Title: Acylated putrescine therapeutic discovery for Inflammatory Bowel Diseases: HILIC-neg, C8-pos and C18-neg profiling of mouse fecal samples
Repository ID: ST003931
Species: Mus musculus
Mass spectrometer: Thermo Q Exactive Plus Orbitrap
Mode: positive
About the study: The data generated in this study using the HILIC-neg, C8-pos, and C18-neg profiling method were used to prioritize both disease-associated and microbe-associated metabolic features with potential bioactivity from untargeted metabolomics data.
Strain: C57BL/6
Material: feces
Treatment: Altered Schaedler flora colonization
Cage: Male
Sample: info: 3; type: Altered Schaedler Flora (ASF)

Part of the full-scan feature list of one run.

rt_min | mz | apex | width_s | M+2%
7.43 | 516.639 | 2.3e5 | 6 | -
7.43 | 706.512 | 2.3e5 | 7 | -
7.44 | 775.899 | 4.3e5 | 7 | -
7.44 | 704.583 | 4.3e5 | 4 | -
7.44 | 683.509 | 3.7e5 | 7 | -
7.44 | 683.174 | 8.9e5 | 7 | -
7.44 | 586.683 | 2.4e5 | 6 | -
7.45 | 667.830 | 1.2e6 | 10 | -
7.45 | 668.499 | 9.1e5 | 9 | -
7.45 | 775.230 | 5.9e5 | 6 | -
7.45 | 430.405 | 5.6e5 | 4 | -
7.45 | 574.925 | 4.2e5 | 7 | -
7.45 | 631.494 | 3.0e5 | 6 | -
7.45 | 797.718 | 2.9e5 | 3 | -
7.45 | 437.318 | 2.5e5 | 3 | -
7.45 | 1014.742 | 2.3e5 | 8 | -
7.45 | 575.175 | 5.9e5 | 6 | -
7.45 | 650.536 | 5.0e5 | 10 | -
7.45 | 585.931 | 4.7e5 | 6 | -
7.45 | 736.697 | 3.6e5 | 3 | -
7.45 | 761.558 | 3.6e5 | 8 | -
7.45 | 992.728 | 3.0e5 | 7 | -
7.46 | 760.889 | 7.3e5 | 7 | -
7.46 | 691.836 | 2.3e5 | 6 | -
7.46 | 861.513 | 4.7e5 | 4 | -
7.46 | 993.230 | 3.1e5 | 9 | -
7.46 | 839.532 | 3.0e5 | 4 | -
7.46 | 634.427 | 2.9e5 | 3 | -
7.46 | 651.539 | 2.7e5 | 10 | -
7.46 | 648.520 | 2.4e5 | 5 | -
7.47 | 668.165 | 1.3e6 | 9 | -
7.47 | 644.969 | 3.1e5 | 6 | -
7.47 | 761.223 | 6.0e5 | 7 | -
7.48 | 653.155 | 1.2e6 | 9 | -
7.48 | 1099.711 | 6.0e5 | 4 | -
7.48 | 563.918 | 4.8e5 | 6 | -
7.48 | 575.427 | 4.7e5 | 7 | -
7.48 | 553.390 | 9.5e5 | 4 | -
7.48 | 653.823 | 9.3e5 | 8 | -
7.48 | 760.554 | 5.5e5 | 8 | -
7.48 | 971.217 | 3.6e5 | 9 | -
7.49 | 564.169 | 5.2e5 | 7 | -
7.50 | 653.490 | 1.3e6 | 9 | -
7.50 | 237.075 | 1.1e6 | 135 | -
7.50 | 746.213 | 8.4e5 | 9 | -
7.50 | 644.719 | 3.8e5 | 7 | -
7.50 | 633.963 | 3.7e5 | 6 | -
7.50 | 656.496 | 2.3e5 | 9 | -
7.50 | 544.510 | 2.3e5 | 4 | -
7.50 | 639.148 | 9.3e5 | 9 | -
7.50 | 654.158 | 4.2e5 | 8 | -
7.50 | 384.384 | 2.5e5 | 3 | -
7.51 | 638.479 | 1.3e6 | 9 | -
7.51 | 633.712 | 5.4e5 | 6 | -
7.51 | 552.911 | 4.8e5 | 5 | -
7.51 | 238.067 | 4.8e5 | 121 | -
7.51 | 745.879 | 6.8e5 | 9 | -
7.51 | 553.162 | 5.1e5 | 7 | -
7.51 | 839.272 | 2.4e5 | 7 | -
7.52 | 657.593 | 5.8e5 | 4 | -
7.52 | 639.482 | 4.2e5 | 7 | -
7.52 | 569.386 | 4.1e5 | 5 | -
7.52 | 615.499 | 3.8e5 | 8 | -
7.52 | 824.262 | 3.6e5 | 7 | -
7.52 | 579.439 | 3.5e5 | 11 | -
7.52 | 732.207 | 3.5e5 | 8 | -
7.52 | 970.715 | 3.4e5 | 7 | -
7.52 | 644.467 | 2.6e5 | 6 | -
7.52 | 564.670 | 2.5e5 | 6 | -
7.52 | 516.426 | 2.4e5 | 3 | -
7.52 | 405.373 | 1.1e6 | 5 | -
7.52 | 446.421 | 6.7e5 | 3 | -
7.52 | 948.702 | 4.2e5 | 9 | -
7.52 | 580.530 | 2.6e5 | 4 | -
7.53 | 731.203 | 8.7e5 | 8 | -
7.53 | 564.431 | 6.7e5 | 4 | -
7.53 | 624.807 | 5.9e5 | 9 | -
7.53 | 622.705 | 5.7e5 | 5 | -
7.53 | 429.394 | 5.2e5 | 4 | -
7.53 | 622.455 | 4.2e5 | 6 | -
7.53 | 451.376 | 1.0e6 | 4 | -
7.53 | 927.191 | 8.8e5 | 10 | -
7.53 | 655.493 | 5.3e5 | 9 | -
7.53 | 541.905 | 5.1e5 | 7 | -
7.53 | 611.950 | 4.5e5 | 7 | -
7.53 | 633.461 | 3.4e5 | 6 | -
7.53 | 838.603 | 2.4e5 | 5 | -
7.53 | 429.332 | 2.3e5 | 4 | -
7.54 | 407.350 | 8.6e5 | 4 | -
7.54 | 717.531 | 3.9e5 | 8 | -
7.54 | 442.405 | 3.6e5 | 5 | -
7.54 | 748.697 | 2.5e5 | 3 | -
7.55 | 409.383 | 1.2e6 | 3 | 9
7.55 | 444.420 | 7.2e5 | 3 | -
7.55 | 809.921 | 3.6e5 | 7 | -
7.55 | 824.597 | 2.6e5 | 6 | -
7.55 | 1044.264 | 2.5e5 | 7 | -
7.55 | 402.394 | 1.2e6 | 4 | -
7.55 | 716.528 | 1.0e6 | 9 | -
7.55 | 611.699 | 6.3e5 | 6 | -
